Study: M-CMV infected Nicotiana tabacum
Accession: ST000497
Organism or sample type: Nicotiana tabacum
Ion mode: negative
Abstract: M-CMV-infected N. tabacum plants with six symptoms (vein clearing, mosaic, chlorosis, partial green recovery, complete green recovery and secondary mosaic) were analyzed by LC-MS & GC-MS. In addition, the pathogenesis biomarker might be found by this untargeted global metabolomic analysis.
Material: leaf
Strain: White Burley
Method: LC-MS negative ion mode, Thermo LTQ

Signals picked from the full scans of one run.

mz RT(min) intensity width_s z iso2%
850.0 0.68 3.2e3 3 - -
854.8 0.68 3.2e3 3 - -
335.0 0.68 3.2e3 7 - -
446.0 0.68 3.2e3 4 - -
878.4 0.68 3.1e3 3 - -
741.1 0.68 3.1e3 3 - -
570.0 0.68 2.5e3 5 - -
148.2 0.68 6.5e3 4 - -
528.9 0.68 6.2e3 3 1 -
398.1 0.68 5.6e3 3 - -
381.3 0.68 5.4e3 2 - -
527.8 0.68 5.3e3 2 - -
511.0 0.68 5.1e3 6 - -
394.0 0.68 5.1e3 6 - -
317.1 0.68 5.0e3 3 - -
413.1 0.68 4.9e3 2 - -
116.1 0.68 4.6e3 3 - -
343.1 0.68 4.6e3 3 - -
357.2 0.68 4.3e3 5 - -
229.0 0.68 4.2e3 3 - -
169.1 0.68 4.0e3 3 - -
526.9 0.68 3.8e3 4 - -
588.1 0.68 3.5e3 4 - -
537.0 0.68 3.4e3 4 - -
385.3 0.68 3.4e3 6 - -
387.1 0.68 3.3e3 3 - -
399.1 0.68 3.2e3 3 - -
380.4 0.68 3.1e3 3 - -
509.0 0.68 2.8e3 7 - -
565.0 0.68 2.8e3 6 - -
304.2 0.68 2.5e3 4 - -
581.2 0.68 2.5e3 5 - -
701.1 0.68 2.4e3 3 - -
397.0 0.69 5.3e3 3 - -
476.3 0.69 5.3e3 2 - -
388.0 0.69 4.8e3 4 - -
382.1 0.69 4.8e3 4 - -
576.1 0.69 4.4e3 4 - -
351.0 0.69 4.4e3 3 - -
307.2 0.69 4.0e3 4 - -
241.1 0.69 3.6e3 12 - -
428.1 0.69 3.5e3 3 - -
80.3 0.69 3.4e3 8 - -
577.1 0.69 3.4e3 4 - -
672.0 0.69 3.1e3 3 - -
275.3 0.69 3.0e3 2 - -
676.0 0.69 3.0e3 3 - -
573.0 0.69 2.8e3 5 - -
734.1 0.69 2.6e3 3 - -
575.2 0.69 2.5e3 6 - -
496.1 0.69 1.9e3 7 - -
480.0 0.69 1.8e3 4 - -
273.0 0.70 4.6e3 4 - -
590.2 0.70 3.6e3 4 - -
490.2 0.70 2.0e3 6 - -
613.1 0.70 1.8e3 5 - -
281.2 0.71 3.6e3 5 - -
266.1 0.71 2.4e3 7 - -
507.3 0.71 2.4e3 3 - -
611.2 0.71 2.3e3 2 - -
463.9 0.71 2.3e3 4 - -
139.0 0.71 2.2e3 16 - -
614.0 0.71 2.1e3 7 - -
196.1 0.71 2.1e3 6 - -
758.9 0.71 1.9e3 5 - -
624.1 0.71 1.8e3 6 - -
547.3 0.71 1.8e3 5 - -
644.2 0.71 1.7e3 4 - -
855.1 0.71 1.3e3 3 - -
214.2 0.71 3.6e3 2 - -
551.1 0.71 3.3e3 5 - -
358.2 0.71 3.1e3 8 - -
466.9 0.71 2.8e3 4 - -
651.0 0.71 2.7e3 3 - -
874.7 0.71 2.7e3 3 - -
427.1 0.71 2.2e3 5 - -
626.1 0.71 2.1e3 2 - -
481.1 0.71 2.0e3 3 - -
605.0 0.71 2.0e3 4 - -
593.1 0.71 1.8e3 2 - -
436.0 0.71 1.7e3 2 - -
330.1 0.71 1.7e3 5 - -
675.1 0.71 1.5e3 4 - -
130.3 0.72 4.4e3 3 - -
257.0 0.72 4.3e3 7 - -
420.2 0.72 2.4e3 4 - -
484.1 0.72 2.3e3 4 - -
399.9 0.72 2.2e3 7 - -
588.9 0.72 2.2e3 7 - -
653.8 0.72 2.1e3 3 - -
408.1 0.72 2.0e3 3 - -
441.1 0.72 1.7e3 5 - -
300.1 0.73 4.6e3 4 - -
379.0 0.73 4.4e3 3 1 -
190.3 0.73 4.1e3 4 - -
150.1 0.73 4.0e3 9 - -
321.0 0.73 3.7e3 4 - -
206.8 0.73 3.6e3 2 - -
295.0 0.73 3.0e3 4 - -
424.0 0.73 3.0e3 3 - -
559.9 0.73 2.9e3 3 - -
524.2 0.73 2.9e3 4 - -
423.0 0.73 2.8e3 9 - -
400.9 0.73 2.7e3 5 - -
301.0 0.73 2.7e3 8 - -
328.1 0.73 2.5e3 5 - -
339.0 0.73 2.3e3 5 - -
440.0 0.73 2.3e3 5 - -
452.0 0.73 2.2e3 2 - -
175.9 0.73 2.2e3 4 - -
430.9 0.73 1.9e3 4 - -
633.0 0.73 1.7e3 4 - -
650.4 0.73 1.5e3 3 - -
668.4 0.73 1.5e3 4 - -
293.8 0.73 1.4e3 4 - -
707.1 0.73 1.4e3 5 - -
393.0 0.74 5.3e3 3 - -
345.9 0.74 3.0e3 5 - -
538.9 0.74 2.8e3 5 - -
271.0 0.74 2.6e3 10 - -
109.1 0.74 2.3e3 6 - -
491.3 0.74 2.0e3 6 - -
532.1 0.74 1.9e3 4 - -
361.8 0.74 1.9e3 3 - -
560.9 0.74 1.8e3 5 - -
277.9 0.74 1.8e3 7 - -
612.1 0.74 1.8e3 2 - -
586.3 0.74 1.7e3 5 - -
645.3 0.74 1.6e3 3 - -
584.5 0.74 1.4e3 4 - -
542.0 0.74 1.4e3 4 - -
723.0 0.74 1.3e3 4 - -
350.0 0.74 1.2e3 5 - -
439.1 0.75 3.6e3 5 - -
398.8 0.75 3.3e3 3 - -
536.0 0.75 3.1e3 6 - -
377.1 0.75 2.8e3 3 - -
468.0 0.75 2.8e3 5 - -
585.2 0.75 2.6e3 4 - -
444.8 0.75 2.5e3 6 - -
602.1 0.75 2.2e3 5 - -
528.3 0.75 2.1e3 3 - -
637.4 0.75 2.0e3 4 1 -
677.8 0.75 2.0e3 4 - -
388.8 0.75 1.8e3 3 - -
632.0 0.75 1.3e3 4 - -
344.9 0.75 3.9e3 8 - -
290.1 0.75 3.2e3 5 - -
172.1 0.75 3.1e3 8 - -
607.3 0.75 2.7e3 4 - -
200.2 0.75 2.6e3 9 - -
553.9 0.75 2.5e3 3 - -
459.4 0.75 2.5e3 3 - -
297.0 0.75 2.4e3 9 - -
296.4 0.75 2.4e3 2 - -
514.9 0.75 2.3e3 4 - -
724.3 0.75 2.1e3 2 - -
516.0 0.75 2.0e3 3 - -
407.1 0.75 1.7e3 5 - -
608.8 0.75 1.6e3 4 - -
518.5 0.75 1.5e3 5 - -
463.3 0.75 1.5e3 2 - -
670.8 0.75 1.5e3 4 - -
655.0 0.75 1.4e3 4 - -
583.1 0.75 1.3e3 3 - -
651.9 0.75 1.2e3 4 - -
710.0 0.75 1.2e3 2 - -
706.2 0.75 9.3e2 2 - -
492.9 0.76 4.4e3 3 - -
478.2 0.76 3.6e3 5 - -
460.9 0.76 2.4e3 5 - -
640.1 0.76 2.3e3 4 - -
352.1 0.76 2.0e3 3 - -
386.9 0.76 1.9e3 6 - -
702.7 0.76 1.0e3 3 - -
291.1 0.77 6.0e3 3 - -
275.0 0.77 4.0e3 4 - -
334.7 0.77 3.8e3 6 - -
316.2 0.77 3.7e3 5 - -
240.1 0.77 3.7e3 3 - -
599.1 0.77 3.4e3 5 - -
390.2 0.77 3.2e3 3 - -
202.0 0.77 2.3e3 6 - -
483.0 0.77 1.5e3 6 - -
494.7 0.77 1.5e3 4 - -
700.3 0.77 1.2e3 3 - -
448.2 0.77 1.2e3 6 - -
85.2 0.77 1.2e3 13 - -
596.3 0.77 9.3e2 4 - -
177.0 0.77 5.0e3 10 - -
323.0 0.77 4.3e3 6 - -
382.4 0.77 2.5e3 5 - -
474.5 0.77 1.1e3 4 - -
688.5 0.77 1.1e3 3 - -
203.1 0.78 5.8e3 3 - -
318.5 0.78 2.7e3 13 - -
306.8 0.78 1.3e3 4 - -
482.2 0.78 1.2e3 3 - -
445.9 0.78 9.1e2 2 - -
458.2 0.78 9.1e2 3 - -
278.3 0.79 4.0e3 3 - -
398.5 0.79 2.7e3 2 - -
548.1 0.79 7.9e2 3 - -
236.0 0.80 2.9e3 3 - -
383.9 0.80 2.0e3 3 - -
317.6 0.80 1.4e3 5 - -
378.4 0.80 1.4e3 3 - -
413.4 0.80 9.4e2 2 - -
205.1 0.81 2.3e3 3 - -
272.1 0.81 1.4e3 4 - -
463.7 0.81 8.4e2 2 - -
86.2 0.81 4.9e3 3 - -
236.7 0.81 4.8e3 15 1 -
399.5 0.81 9.8e2 3 - -
341.1 0.82 5.9e3 2 - -
502.8 0.82 1.1e3 3 - -
462.9 0.82 7.4e2 4 - -
113.1 0.83 5.3e3 4 - -
234.1 0.84 2.9e3 3 - -
282.3 0.84 1.3e3 5 - -
296.4 0.85 1.9e3 10 - -
106.1 0.85 2.6e3 6 - -
314.4 0.85 1.3e3 5 - -
692.3 0.85 8.0e2 2 - -
665.2 0.88 4.2e3 2 1 12
204.1 0.88 1.9e3 4 - -
295.4 0.88 8.8e2 4 - -
373.3 0.88 7.9e2 2 - -
309.2 0.89 2.1e3 3 - -
252.4 0.89 1.7e3 12 - -
262.9 0.89 8.3e2 3 - -
388.1 0.90 1.6e3 2 - -
417.1 0.90 1.6e3 3 - -
342.1 0.90 1.3e3 4 - -
326.0 0.91 1.1e3 3 - -
264.9 0.92 5.6e3 2 - -
251.8 0.92 9.1e2 8 - -
503.2 0.93 2.7e3 2 1 -
206.5 0.93 1.3e3 2 - -
335.1 0.93 7.5e2 2 - -
215.1 0.94 2.5e3 3 - -
250.6 0.94 1.2e3 4 - -
297.2 0.95 1.4e3 6 - -
234.1 0.95 1.4e3 3 - -
226.2 0.95 1.1e3 4 - -
350.1 0.95 1.0e3 3 - -
280.6 0.96 1.1e3 7 - -
94.1 0.98 2.5e3 46 - -
382.3 0.99 9.5e2 2 - -
327.1 1.01 3.0e3 2 - -
266.7 1.03 1.8e3 3 1 -
243.0 1.03 3.6e3 2 - -
253.1 1.04 5.4e3 2 - -
305.1 1.04 3.8e3 2 1 -
271.0 1.04 2.9e3 2 - -
371.0 1.04 1.5e3 2 - -
342.2 1.04 1.1e3 4 - -
320.1 1.05 1.3e3 2 - -
756.1 1.05 9.5e2 4 1 -
277.1 1.06 7.9e2 6 - -
359.2 1.07 4.5e3 3 1 15
493.3 1.07 3.4e3 1 1 22
402.9 1.07 2.9e3 3 - -
417.1 1.07 1.9e3 2 1 26
270.2 1.07 1.8e3 2 - -
401.3 1.07 1.8e3 2 - -
477.3 1.07 1.7e3 2 1 20
196.4 1.07 1.7e3 2 - -
326.5 1.07 1.4e3 4 - -
459.1 1.07 1.2e3 3 1 -
325.1 1.07 1.1e3 3 - -
311.6 1.07 1.0e3 4 - -
309.1 1.07 9.5e2 4 - -
701.3 1.07 8.1e2 3 - -
304.0 1.07 7.6e2 3 - -
368.9 1.07 7.4e2 4 - -
685.4 1.07 7.3e2 3 - -
402.3 1.08 3.4e3 2 - -
282.7 1.08 2.3e3 6 - -
302.5 1.08 2.0e3 3 - -
204.1 1.08 1.8e3 2 - -
303.2 1.08 1.4e3 3 - -
551.2 1.08 1.3e3 2 - -
358.3 1.08 1.2e3 3 - -
567.4 1.08 9.3e2 3 - -
338.2 1.08 8.6e2 2 - -
258.2 1.08 9.8e2 2 - -
308.1 1.08 9.2e2 2 - -
357.9 1.08 8.5e2 4 - -
202.0 1.09 3.0e3 2 - -
245.0 1.09 2.5e3 2 - -
405.2 1.09 1.7e3 2 1 -
206.0 1.09 1.4e3 2 - -
268.2 1.09 1.2e3 5 - -
404.3 1.09 9.3e2 5 - -
160.2 1.11 1.1e3 4 - -
260.3 1.11 7.4e2 3 - -
503.3 1.13 1.8e3 2 - -
316.9 1.13 7.1e2 2 - -
217.1 1.14 2.5e3 2 - -
278.6 1.14 1.5e3 1 - -
137.0 1.16 5.6e3 2 - -
200.2 1.16 1.4e3 4 - -
267.1 1.17 3.0e3 2 - -
358.1 1.17 4.3e3 2 1 -
405.1 1.17 3.5e3 2 1 13
188.1 1.17 3.4e3 2 - -
313.1 1.17 3.0e3 2 1 26
295.0 1.17 2.1e3 2 - -
261.0 1.17 1.6e3 2 - -
203.1 1.18 6.0e3 2 1 -
281.2 1.18 5.2e3 2 - -
247.9 1.18 4.8e3 2 - -
172.1 1.18 4.1e3 2 - -
216.0 1.18 2.7e3 2 - -
302.1 1.18 2.6e3 2 - -
465.9 1.18 2.1e3 3 - -
258.0 1.18 1.3e3 2 - -
274.0 1.18 1.2e3 2 - -
494.8 1.18 1.2e3 2 - -
240.1 1.18 1.1e3 3 - -
303.1 1.18 1.0e3 2 - -
260.2 1.18 9.8e2 3 - -
445.4 1.18 8.7e2 6 - -
285.7 1.19 2.8e3 2 - -
246.3 1.19 2.1e3 3 - -
244.5 1.19 9.8e2 2 - -
225.9 1.20 3.4e3 2 - -
230.0 1.20 2.0e3 2 - -
300.1 1.20 7.6e2 2 - -
697.4 1.21 8.3e2 3 - -
365.1 1.22 9.3e2 2 - -
326.9 1.23 1.2e3 1 - -
279.9 1.24 1.9e3 3 - -
442.9 1.24 1.4e3 1 1 -
467.2 1.24 9.2e2 2 - -
282.2 1.25 1.5e3 5 - -
341.2 1.25 1.4e3 4 - -
264.1 1.25 1.2e3 3 - -
342.1 1.25 9.4e2 3 - -
303.9 1.25 7.5e2 3 - -
304.9 1.26 7.8e2 3 - -
503.1 1.27 2.1e3 3 1 -
380.2 1.27 1.3e3 2 1 -
239.0 1.27 8.3e2 16 - -
373.2 1.28 2.4e3 3 1 -
319.5 1.28 7.2e2 9 - -
297.1 1.29 5.2e3 2 1 -
259.1 1.29 2.3e3 8 - -
433.2 1.29 1.8e3 4 1 28
309.2 1.29 1.6e3 2 - -
460.2 1.29 9.9e2 3 - -
327.5 1.29 9.5e2 3 - -
349.2 1.29 8.9e2 2 - -
173.0 1.30 4.2e3 2 - -
433.1 1.30 1.0e3 3 1 -
156.1 1.30 8.5e2 8 - -
300.2 1.30 7.0e2 4 - -
403.2 1.30 1.1e3 2 - -
337.1 1.30 9.8e2 3 - -
429.2 1.30 7.7e2 2 - -
170.0 1.31 3.6e3 3 - -
323.1 1.31 8.5e2 2 - -
462.3 1.32 7.8e2 3 - -
188.1 1.33 1.6e3 3 - -
353.2 1.33 1.2e3 2 - -
487.5 1.33 7.1e2 4 - -
247.1 1.34 2.4e3 2 1 -
611.0 1.34 2.1e3 2 - -
279.4 1.34 7.6e2 5 - -
361.1 1.35 5.2e3 2 1 -
142.1 1.35 2.7e3 2 - -
421.4 1.35 9.8e2 3 - -
385.2 1.35 2.7e3 3 - -
322.0 1.35 2.6e3 3 - -
311.1 1.35 2.1e3 2 - -
160.2 1.35 1.6e3 3 - -
358.1 1.35 1.2e3 2 - -
373.3 1.35 1.1e3 2 - -
458.3 1.35 7.4e2 5 - -
328.2 1.35 7.3e2 4 - -
312.6 1.36 8.3e2 4 - -
661.9 1.36 7.1e2 4 - -
286.0 1.37 3.0e3 3 - -
509.1 1.37 2.8e3 2 1 29
769.3 1.37 1.8e3 3 - -
342.1 1.37 1.7e3 2 - -
234.2 1.37 1.4e3 3 - -
287.8 1.37 1.3e3 2 - -
404.5 1.37 1.1e3 3 - -
357.0 1.37 1.1e3 2 - -
276.1 1.37 9.8e2 2 - -
360.3 1.37 7.4e2 2 - -
399.2 1.38 4.8e3 2 1 16
304.2 1.38 4.1e3 2 - -
525.1 1.38 3.8e3 2 - -
327.0 1.38 2.8e3 3 - -
285.2 1.38 2.8e3 2 - -
294.4 1.38 2.1e3 3 - -
299.1 1.38 1.7e3 2 - -
